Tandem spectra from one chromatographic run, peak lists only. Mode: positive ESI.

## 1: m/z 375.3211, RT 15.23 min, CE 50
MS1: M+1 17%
- strong (20-100%): 54.2580; 346.2417; 85.5579; 54.8714; 203.7831; 56.8464

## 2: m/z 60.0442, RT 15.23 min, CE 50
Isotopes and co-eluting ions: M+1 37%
- strong (20-100%): 60.0443; 43.0178
- weak (0-20%): 42.0338

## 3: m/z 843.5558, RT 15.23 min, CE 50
- strong (20-100%): 437.2896

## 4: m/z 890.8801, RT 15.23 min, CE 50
- strong (20-100%): 738.3774; 687.3612; 630.2857; 492.4092; 443.5041; 782.1473; 829.0272; 508.0462; 859.0304; 586.3882

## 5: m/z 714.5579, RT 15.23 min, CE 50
- strong (20-100%): 406.1270

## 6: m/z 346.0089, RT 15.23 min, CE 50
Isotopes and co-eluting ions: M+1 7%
- strong (20-100%): 112.0991; 105.0396; 171.0228; 234.6480; 81.4339

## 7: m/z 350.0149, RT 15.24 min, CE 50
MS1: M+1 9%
- strong (20-100%): 190.0515; 113.1078; 112.0998; 147.0095; 262.0371; 222.7463; 216.0286; 70.0788

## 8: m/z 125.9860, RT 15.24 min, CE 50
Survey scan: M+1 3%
- strong (20-100%): 108.0447; 84.9597; 49.0509

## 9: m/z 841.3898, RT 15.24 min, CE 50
- strong (20-100%): 556.9274; 409.2317; 490.2848

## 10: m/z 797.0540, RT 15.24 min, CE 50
- strong (20-100%): 476.6126

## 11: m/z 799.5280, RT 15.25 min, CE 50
- strong (20-100%): 579.3058; 574.3412; 565.4922; 648.9464; 437.3528; 543.5543; 486.7562; 561.9211; 490.9771; 447.1043

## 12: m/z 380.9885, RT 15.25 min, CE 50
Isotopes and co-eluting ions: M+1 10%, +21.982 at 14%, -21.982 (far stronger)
- strong (20-100%): 290.9931; 118.3125; 352.7831; 116.1694; 77.2407; 95.2312; 99.1344

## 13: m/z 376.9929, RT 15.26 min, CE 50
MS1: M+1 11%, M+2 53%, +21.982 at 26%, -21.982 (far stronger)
- strong (20-100%): 286.9986; 330.9859; 152.8651

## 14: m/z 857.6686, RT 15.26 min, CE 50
- strong (20-100%): 725.9214; 728.4503; 643.6141; 644.0162

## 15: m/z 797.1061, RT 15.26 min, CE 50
- strong (20-100%): 494.7225; 788.2684; 673.5484; 700.6881; 527.8447; 745.9828; 568.1447; 501.9073; 498.7350; 493.6614

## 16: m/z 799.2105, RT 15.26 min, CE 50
- strong (20-100%): 689.9448; 695.1745

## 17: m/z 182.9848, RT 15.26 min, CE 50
- strong (20-100%): 50.8991; 131.9811; 136.2132; 59.6053

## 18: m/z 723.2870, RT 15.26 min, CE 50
- strong (20-100%): 110.0714; 631.2103; 84.0811; 416.0185

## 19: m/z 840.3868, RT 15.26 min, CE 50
- strong (20-100%): 110.0709; 616.9268; 254.8334; 129.1030; 354.3024

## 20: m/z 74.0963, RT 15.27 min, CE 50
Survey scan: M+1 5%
- strong (20-100%): 74.0964
- weak (0-20%): 46.0651

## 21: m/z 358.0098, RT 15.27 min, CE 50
- strong (20-100%): 358.0122; 160.0612; 143.0816; 132.0652; 144.0854; 297.9904; 114.0541; 247.0938; 142.0727; 161.0526

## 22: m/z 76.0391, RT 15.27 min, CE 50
- strong (20-100%): 76.0394; 58.0652; 53.5029; 60.6955; 50.6207

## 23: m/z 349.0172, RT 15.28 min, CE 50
- strong (20-100%): 137.0457; 73.0861; 213.4894; 303.2666; 95.8322

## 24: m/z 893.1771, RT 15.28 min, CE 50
- strong (20-100%): 4125.7495; 2538.5398; 3531.4553

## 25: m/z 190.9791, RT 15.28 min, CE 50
- strong (20-100%): 105.9630; 168.2305; 139.8965; 66.3356

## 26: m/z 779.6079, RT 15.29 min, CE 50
- strong (20-100%): 431.7555; 622.7825

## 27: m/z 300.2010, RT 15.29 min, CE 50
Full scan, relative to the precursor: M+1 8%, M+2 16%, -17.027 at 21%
- strong (20-100%): 59.1177; 92.3663; 193.7441; 192.3414; 267.1102; 119.4968; 181.2746; 183.3844

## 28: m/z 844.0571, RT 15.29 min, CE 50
- strong (20-100%): 773.7032

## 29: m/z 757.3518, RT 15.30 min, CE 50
- strong (20-100%): 110.0714; 84.0805; 86.0969; 318.0263; 121.0961; 114.8522; 624.4705; 287.9889; 120.0807

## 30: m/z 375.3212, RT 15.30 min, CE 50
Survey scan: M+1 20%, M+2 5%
- strong (20-100%): 62.0820; 254.9597; 57.9074; 100.8892

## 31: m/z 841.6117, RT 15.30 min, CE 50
- strong (20-100%): 408.3972; 401.9743

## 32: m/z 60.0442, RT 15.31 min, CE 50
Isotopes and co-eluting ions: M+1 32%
- strong (20-100%): 60.0443; 43.0178
- weak (0-20%): 42.0339

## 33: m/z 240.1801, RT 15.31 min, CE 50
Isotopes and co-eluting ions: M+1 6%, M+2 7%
- strong (20-100%): 112.9820; 117.0839; 112.9724; 192.1140

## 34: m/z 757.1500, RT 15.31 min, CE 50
- strong (20-100%): 110.0714; 86.0965; 84.0805; 120.0812; 290.9611; 400.3830; 144.9785

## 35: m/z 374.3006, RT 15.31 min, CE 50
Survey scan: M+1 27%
- strong (20-100%): 143.4709; 132.2892; 66.2358; 142.3271

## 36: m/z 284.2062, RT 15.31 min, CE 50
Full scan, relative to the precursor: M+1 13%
- strong (20-100%): 136.4614; 278.5770

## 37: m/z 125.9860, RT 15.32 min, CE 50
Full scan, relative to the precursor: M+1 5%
- strong (20-100%): 108.0444; 74.9820; 91.0958

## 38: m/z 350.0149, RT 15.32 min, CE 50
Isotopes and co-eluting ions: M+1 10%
- strong (20-100%): 190.0518; 208.2383; 113.1069; 296.7968; 70.0344

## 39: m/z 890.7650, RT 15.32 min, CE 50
- strong (20-100%): 890.7692; 831.4136

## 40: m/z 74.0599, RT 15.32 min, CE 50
- strong (20-100%): 46.0651
- weak (0-20%): 74.0601

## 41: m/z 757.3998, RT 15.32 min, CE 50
- strong (20-100%): 110.0716; 84.0807; 129.1025; 86.0965; 120.0796; 329.3150

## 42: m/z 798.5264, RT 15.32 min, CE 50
- strong (20-100%): 110.0714; 84.0807; 120.0807; 129.1029; 86.0967; 85.1213; 596.2967; 632.6049

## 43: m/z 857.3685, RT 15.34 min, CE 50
- strong (20-100%): 789.9841

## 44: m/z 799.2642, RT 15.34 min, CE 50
- strong (20-100%): 1548.7889; 837.3634; 1602.7729

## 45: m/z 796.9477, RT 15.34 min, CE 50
- strong (20-100%): 793.9521

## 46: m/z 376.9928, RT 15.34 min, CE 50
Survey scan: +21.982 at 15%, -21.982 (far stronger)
- strong (20-100%): 286.9975; 94.3280; 54.3326; 92.6228; 105.2184; 80.6335; 67.3196; 94.3365

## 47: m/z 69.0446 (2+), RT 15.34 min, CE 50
- strong (20-100%): 69.0447
- weak (0-20%): 122.8393; 82.9220

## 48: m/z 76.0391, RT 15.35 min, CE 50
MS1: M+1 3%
- strong (20-100%): 76.0394; 46.4653; 67.2429; 64.1351

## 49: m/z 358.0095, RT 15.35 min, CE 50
- strong (20-100%): 358.0129; 228.4263; 165.1973; 73.3584; 104.4349; 127.3582

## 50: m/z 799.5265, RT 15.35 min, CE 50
- strong (20-100%): 5718.9873; 799.3255

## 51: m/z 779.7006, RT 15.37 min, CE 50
- strong (20-100%): 521.2922

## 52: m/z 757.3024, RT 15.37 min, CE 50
- strong (20-100%): 110.0714; 84.0808; 86.0960; 120.0806; 93.0453; 129.1023; 243.8604; 188.1987; 358.2642; 691.9363

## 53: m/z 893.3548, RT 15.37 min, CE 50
- strong (20-100%): 700.4289; 605.2560

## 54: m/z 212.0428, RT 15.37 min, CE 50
- strong (20-100%): 58.0651; 90.5324; 85.2449

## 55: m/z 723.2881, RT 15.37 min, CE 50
- strong (20-100%): 110.0714; 84.0809; 86.0963; 120.0805; 251.9712; 267.0397; 355.1901

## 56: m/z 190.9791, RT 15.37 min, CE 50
- strong (20-100%): 65.7351; 129.9164; 60.2693; 52.4653; 61.9164; 148.3316; 88.9188

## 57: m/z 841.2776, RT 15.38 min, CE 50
- strong (20-100%): 466.6334; 428.8732; 473.7370

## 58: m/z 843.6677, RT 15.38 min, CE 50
- strong (20-100%): 543.3527

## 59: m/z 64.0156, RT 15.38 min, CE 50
- strong (20-100%): 48.0175; 47.0785; 41.2976

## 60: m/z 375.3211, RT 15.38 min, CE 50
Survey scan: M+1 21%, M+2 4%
- strong (20-100%): 122.2914; 235.3062; 51.1817; 198.8946; 57.9228; 120.5087; 229.3714

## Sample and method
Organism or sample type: Homo sapiens (uninfected)
Mass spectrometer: Thermo Orbitrap Exploris 240
Material: red blood cells
Health: uninfected
Time: 8 h
Treatment: vehicle (DMSO)
Run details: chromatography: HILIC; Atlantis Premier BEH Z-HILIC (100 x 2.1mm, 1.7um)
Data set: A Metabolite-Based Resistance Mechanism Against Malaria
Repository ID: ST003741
